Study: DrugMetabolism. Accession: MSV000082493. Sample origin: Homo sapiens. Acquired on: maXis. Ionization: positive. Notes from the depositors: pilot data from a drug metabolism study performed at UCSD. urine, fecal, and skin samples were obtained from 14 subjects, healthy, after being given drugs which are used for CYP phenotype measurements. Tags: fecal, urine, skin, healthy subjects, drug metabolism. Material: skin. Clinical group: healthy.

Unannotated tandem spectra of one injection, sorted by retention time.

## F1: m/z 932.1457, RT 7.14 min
99.0721 2
157.1019 4
157.1230 4
174.1249 2
175.1346 3
214.1329 2
244.1597 3
252.1414 2
261.1273 2
264.1833 3
302.2094 2
331.2055 2
331.2229 2
351.7485 2
372.4442 3
389.2466 2
418.2914 2
447.2995 3
505.3596 4
521.8368 2
534.3754 2
535.2902 2
563.3766 4
679.4513 3
737.4930 5
796.5201 3
825.0480 2
853.5809 2
855.5895 3
895.6458 2
922.8827 2
928.1562 3
929.1581 11
929.6627 16
930.1834 3
932.1432 100

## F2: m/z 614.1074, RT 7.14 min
81.0274 9
81.0658 9
95.0817 9
99.0759 30
108.0833 100
115.9609 9
117.0865 10
137.1069 26
157.0995 8
157.1180 11
166.1264 17
174.1175 12
175.1302 46
186.1275 21
195.1505 11
196.1422 13
210.1400 9
215.1487 11
215.1909 11
265.1622 9
271.1853 9
283.2598 21
284.2494 15
360.7392 9
389.2505 21
398.2788 15
427.8031 11
446.2784 9
447.3017 10
449.2960 12
455.2939 12
469.6814 14
563.5137 12
564.3940 9
575.3273 9
588.8040 10

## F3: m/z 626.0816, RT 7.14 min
540.0031 3
541.0110 3
622.0262 19
623.0323 100
623.5229 3
624.0352 18

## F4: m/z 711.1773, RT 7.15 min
87.0407 28
99.0761 45
108.0830 50
115.0717 37
117.0888 80
137.1052 81
157.1044 40
157.1195 54
159.1351 16
166.1282 44
175.1306 99
176.1372 20
177.1156 21
193.1396 15
204.1550 21
215.1473 45
224.1715 33
233.1759 71
234.8259 13
244.1682 22
251.1819 24
273.1935 17
291.2194 14
302.2119 14
365.1389 100
366.1053 16
366.1403 87
367.1399 17
389.2528 21
447.2887 26
483.3567 17
485.3381 14
505.3287 16
621.4172 16
707.5796 33
709.5566 31

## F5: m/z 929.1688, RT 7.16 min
115.9609 22
117.0887 29
175.1281 33
186.1284 24
244.1611 42
255.1262 25
273.1888 70
294.1991 22
294.9305 24
312.2379 23
369.0713 24
407.3028 29
447.2879 32
447.3172 32
459.2956 27
505.3215 27
506.7877 23
540.1159 26
562.3743 26
601.8899 26
621.4105 63
622.4219 47
679.4521 61
719.4719 31
737.5024 48
795.5401 36
852.1628 43
853.5810 32
885.0681 23
888.3566 23
910.6030 22
912.6390 22
920.6695 22
929.1671 100

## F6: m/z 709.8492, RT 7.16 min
81.0263 6
87.0362 5
95.0853 4
99.0775 9
108.0817 14
115.0725 5
117.0889 27
137.1044 12
157.1202 6
159.1214 5
166.1263 18
175.1326 16
177.1176 8
185.1136 5
195.1494 12
195.8048 6
215.1498 8
218.1689 4
224.1707 12
233.1754 27
235.1570 7
244.1676 9
273.1880 9
274.1980 4
302.2071 8
320.7419 6
365.1370 100
366.1365 15
407.3097 5
447.2900 4
448.3078 6
563.3793 9
564.3985 6
621.4161 13
679.4622 4
707.5648 6

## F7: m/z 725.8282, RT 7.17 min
87.0416 8
99.0843 7
108.0830 10
115.0745 18
117.0868 13
157.1153 10
166.1312 7
175.1321 20
186.1228 9
204.1576 11
207.1406 6
215.1431 13
227.8158 8
232.7949 7
233.1752 9
247.0452 7
291.2140 7
301.0541 8
401.2644 10
407.3011 8
439.2082 11
447.2953 9
505.3391 7
551.3284 12
563.3876 7
583.3837 7
607.3776 14
663.4663 21
664.4570 8
679.4806 7
692.8122 7
723.5059 11
723.5599 13
723.8370 9
725.8274 100

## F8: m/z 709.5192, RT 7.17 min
87.0392 13
99.0770 16
108.0823 6
115.0718 11
117.0888 25
137.1057 23
157.0787 6
157.1217 18
166.1244 10
173.1164 6
175.1335 21
186.1235 6
195.1466 10
195.8060 17
215.1569 6
233.1739 16
234.8292 13
244.1637 7
253.1864 6
253.8505 6
273.1759 5
291.2146 11
293.2060 5
302.2086 8
337.9071 5
349.2720 6
365.1359 100
366.1387 33
387.2367 7
427.2928 5
445.2939 6
543.8741 6
563.3762 9
564.3785 9
621.4185 12
707.5922 14

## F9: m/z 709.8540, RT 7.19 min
99.0779 17
108.0836 31
115.0732 23
117.0897 25
137.1095 16
157.1007 13
166.1273 14
175.1303 37
176.7894 9
195.8026 23
204.1499 6
215.1464 18
224.1707 12
233.1763 24
234.1806 9
235.1581 9
244.1676 10
273.1832 13
279.1972 6
291.2369 10
365.1358 100
366.1391 28
389.2415 11
389.2654 10
408.3138 6
447.2910 10
447.3256 10
505.3351 12
505.8589 6
514.3598 7
563.3823 6
621.3732 6
622.4081 9
679.4611 8
707.4995 6
707.5753 18

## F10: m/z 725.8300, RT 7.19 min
87.0386 8
99.0771 33
108.0854 21
117.0872 17
175.1288 46
186.1244 11
213.7839 7
232.1127 7
234.1801 9
251.8298 10
254.3026 8
261.1341 14
291.2149 19
306.2213 8
363.9111 14
365.1523 9
389.2507 8
415.2406 9
444.7695 8
525.3602 10
541.3826 9
551.3400 8
607.3928 11
621.4188 9
633.6586 7
663.4552 27
664.4490 30
665.4476 15
681.4720 11
706.6132 9
714.1209 9
725.8325 100

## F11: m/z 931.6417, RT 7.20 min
117.0916 2
124.0872 2
164.9838 2
175.1298 4
177.1142 3
186.1221 2
203.9941 3
215.1626 2
226.0153 2
262.2086 2
279.1850 2
302.2158 3
311.2208 3
331.1982 2
419.8069 2
447.2659 3
447.2923 2
470.0963 3
495.8011 2
563.3739 2
621.4211 3
679.4500 2
679.4902 3
737.5000 3
738.5050 4
781.0681 2
796.5558 2
829.4629 2
909.3224 2
913.6808 2
920.5306 2
924.2998 2
929.1595 16
929.5372 2
929.6638 12
931.6384 100

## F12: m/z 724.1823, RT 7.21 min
99.0778 52
108.0840 22
155.0800 19
157.1229 23
174.0700 17
175.1322 23
193.7709 23
232.1172 35
233.1320 18
233.1800 52
273.1768 20
284.8884 24
290.1555 20
304.2211 17
331.2291 24
346.1943 21
348.7367 20
367.9069 17
387.7356 19
409.2644 34
422.3519 17
424.0728 17
439.1874 21
467.3065 26
488.3263 17
495.2779 28
496.3236 28
551.3220 22
607.4051 17
663.4539 100
664.4599 34
664.8673 20
721.5678 17
724.1826 23

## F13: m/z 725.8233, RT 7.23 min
99.0769 9
115.0727 15
117.0883 11
157.1191 14
159.1429 9
175.1317 10
203.0925 10
204.1525 8
224.1709 8
233.1081 9
233.1768 17
244.1690 19
249.0633 9
261.1383 8
267.1700 8
272.1726 8
291.2150 12
328.1818 12
357.7101 11
380.2342 8
383.2654 11
444.2521 8
496.3381 11
519.0138 7
530.8201 10
583.3818 12
583.8962 8
607.3916 11
621.4213 7
663.4564 24
664.4586 22
671.2797 7
723.4608 7
723.5760 7
723.8508 12
725.8317 100

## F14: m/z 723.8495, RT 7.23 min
99.0784 34
101.0914 26
115.0731 22
117.0882 27
137.1049 29
155.0744 21
175.1304 19
196.1318 19
203.0934 23
233.1719 29
261.1382 29
262.1292 27
271.1670 39
291.2131 19
302.2131 30
313.1873 19
325.2157 27
410.3629 19
414.3834 19
427.8054 22
444.2666 38
467.8204 21
473.2798 19
495.2643 26
588.8549 18
607.3961 34
612.9212 22
663.4560 100
664.4531 25
679.4612 30
685.4327 31
703.9990 22
721.5093 30

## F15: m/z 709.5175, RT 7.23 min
87.0396 13
99.0775 11
101.0883 9
108.0811 17
115.0741 9
117.0886 36
137.1031 18
157.1205 9
166.1324 14
175.1309 40
186.1215 7
195.1480 26
195.8030 6
204.1542 17
206.1396 27
212.9308 6
215.1191 6
215.1596 7
224.1590 7
233.1783 18
244.1607 8
253.1929 8
259.8507 8
264.1878 9
273.1864 12
279.1970 10
298.8788 7
337.9111 7
365.1369 100
366.1347 33
389.2582 10
447.2904 10
505.3382 20
546.3677 6
563.3861 11
707.5002 8

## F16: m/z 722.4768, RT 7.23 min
99.0795 74
115.0703 29
117.0851 30
137.1057 37
146.1095 25
175.1416 35
186.1204 28
195.1487 38
230.8968 28
233.1781 66
241.1999 27
255.2405 30
261.1351 45
290.1549 30
313.1992 30
342.2193 34
357.7078 28
367.2572 26
387.2238 25
409.2648 32
409.7699 34
411.3702 26
438.2830 26
438.7885 26
447.2936 26
467.3007 84
495.2718 24
525.3738 33
583.3929 36
607.3835 35
663.4473 100
664.4462 78
680.4661 25
685.4443 28
719.4366 27

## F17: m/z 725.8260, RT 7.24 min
99.0781 7
101.0960 6
108.0842 8
117.0889 41
137.1042 8
157.1202 9
166.1280 9
175.1283 10
186.1246 15
193.7741 7
213.1158 8
233.1844 10
247.8333 7
267.1776 8
302.2041 6
328.1852 8
357.2077 7
358.2029 6
438.2965 8
447.2955 7
467.3072 6
483.3432 6
551.3267 8
561.3517 8
563.3843 6
607.3922 7
608.3950 8
621.4181 6
663.4548 30
664.4604 10
679.4723 7
722.5361 6
722.7349 8
723.8466 10
724.1758 11
725.8298 100

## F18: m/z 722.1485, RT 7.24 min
99.0785 38
101.0930 34
115.0713 38
116.0761 18
117.0846 24
157.1013 19
157.1227 24
175.1294 35
193.7740 32
213.1200 33
215.1445 23
233.1742 29
234.1797 24
247.8234 19
255.2358 32
267.1788 23
267.8419 31
273.1869 22
386.2211 25
389.2505 34
408.8644 18
409.7711 49
438.2867 20
447.2942 19
467.3019 26
495.2641 18
496.3221 22
496.8396 26
525.3412 30
583.4026 24
607.3867 44
612.4095 36
663.4535 100
664.4670 24
670.4506 20
698.9504 19

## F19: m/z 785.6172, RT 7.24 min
87.0419 10
101.0515 11
101.0950 20
115.0716 36
133.0816 13
137.1070 22
157.1031 14
157.1203 28
165.1014 13
188.0992 18
195.1439 34
196.2109 15
199.0266 15
217.0976 14
220.0242 10
251.2017 14
255.2339 28
273.1845 12
317.8976 11
323.8892 13
341.2476 14
436.3497 15
445.2273 23
456.3302 12
483.3447 24
679.3702 12
705.4645 16
721.1100 12
725.4779 13
725.8216 12
736.4412 15
743.4308 14
764.5518 12
782.5969 17
783.6320 13
785.6116 100

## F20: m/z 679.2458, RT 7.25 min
264.2695 2
265.8145 2
337.1022 38
338.0969 6
365.1360 100
366.1388 25
367.1328 2

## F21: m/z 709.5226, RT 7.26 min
81.0275 6
87.0382 15
99.0757 8
108.0827 32
115.0744 12
117.0868 31
137.1052 21
157.1180 6
166.1282 10
175.1309 23
186.1250 10
195.1459 22
195.8045 8
206.1407 8
215.1499 14
224.1702 7
231.1667 9
233.1766 15
244.1647 8
253.1905 8
253.8448 7
262.1885 6
273.1841 15
302.2038 7
309.2784 7
317.8922 7
331.2322 7
365.1370 100
366.1383 18
447.2928 11
456.3143 6
505.3322 6
506.3412 7
621.4037 11
679.4698 7
707.5760 12

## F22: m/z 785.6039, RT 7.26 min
97.0610 24
99.0794 42
101.0941 28
108.0837 100
116.0798 35
117.0835 54
137.1064 52
156.9875 26
157.1047 36
175.1338 54
186.1251 31
198.9883 25
208.8773 33
233.1745 31
244.1607 49
255.2345 27
271.8747 33
281.2480 28
291.2524 35
309.2791 29
323.0490 24
328.2335 24
338.1606 31
376.2753 25
428.2997 37
472.2654 26
577.5150 24
609.5279 26
644.0201 25
714.9532 27
725.4943 25
742.7800 24
781.5951 39
781.6532 42
783.5583 26
783.6339 47

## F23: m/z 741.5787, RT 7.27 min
81.0323 7
117.0906 7
155.2012 7
157.1041 6
159.1316 6
163.0550 6
174.9980 8
175.1300 10
186.1144 6
195.1464 8
215.1530 12
231.1895 10
272.1451 7
291.2237 8
297.0881 8
302.7166 6
306.2005 13
325.8977 8
330.9406 6
337.0924 7
411.3580 9
433.3003 16
446.1142 6
458.7956 6
465.2143 7
495.2755 7
496.8534 8
513.5507 8
621.4018 8
622.4188 10
661.5832 7
717.0259 6
738.5076 8
739.5155 7
739.6051 14
741.5815 100

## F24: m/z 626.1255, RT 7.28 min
541.0109 3
622.0295 13
623.0324 100
624.0335 19

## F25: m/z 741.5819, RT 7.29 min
113.0600 4
157.0891 4
157.1073 4
157.9044 5
166.1198 4
196.9655 5
232.1110 4
233.1840 7
237.1496 4
253.1920 4
262.1960 4
267.1805 4
273.1803 5
295.1316 4
320.1761 5
324.1781 4
329.6792 4
337.1654 5
341.2100 5
345.2525 5
397.3799 5
409.2630 5
411.3710 4
412.3677 4
433.3050 8
434.3073 4
438.7822 6
482.4524 4
495.2648 5
602.4003 4
698.0241 4
705.1977 5
737.5857 7
739.5865 5
739.6137 8
741.5816 100

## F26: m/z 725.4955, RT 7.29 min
99.0790 9
108.0830 9
115.0751 9
117.0873 17
157.1221 6
159.1333 6
166.1252 12
175.1312 32
186.1215 9
232.8085 9
233.1345 18
233.1783 15
256.2379 7
261.1349 7
290.1565 14
291.1718 8
306.0801 6
331.2177 6
357.2034 8
365.1310 6
385.1879 7
407.2913 8
438.7877 7
467.8138 12
495.2739 7
496.3301 7
525.8535 7
551.3362 7
607.3738 8
661.4442 9
663.4096 6
663.4514 21
664.4618 11
718.1800 6
723.8452 6
725.4958 100

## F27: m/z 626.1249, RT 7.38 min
115.0730 2
117.0868 3
137.1046 3
175.1309 5
212.9174 2
233.1770 4
243.9436 3
245.9363 4
246.9205 4
247.9343 3
269.9362 2
289.9411 3
393.9669 3
413.9779 2
477.9935 2
478.9828 3
540.0146 3
541.0042 6
558.0155 2
559.0176 2
622.0314 16
623.0310 100
624.0346 17

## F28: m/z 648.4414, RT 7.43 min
117.0858 2
166.1372 2
325.3296 3
337.1054 100
338.1108 18
339.1212 2
339.1508 2
408.2585 2
648.4390 28

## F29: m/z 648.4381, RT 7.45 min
115.0724 2
117.0890 2
337.1057 100
338.1056 11
339.1152 3
505.3403 4
646.4645 2
648.4380 35

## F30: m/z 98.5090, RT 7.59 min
87.0008 100
89.9383 4
90.9494 7
95.0085 4
96.0064 86
96.0554 4
97.0067 20

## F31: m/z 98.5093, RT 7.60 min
77.9972 10
87.0007 100
87.9992 6
90.9436 7
96.0063 20
97.0027 4

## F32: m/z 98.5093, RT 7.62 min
77.9956 18
86.9997 100
88.0001 10
88.9454 6
90.9411 6
95.0059 8
95.9770 8
96.0066 41
97.0087 17
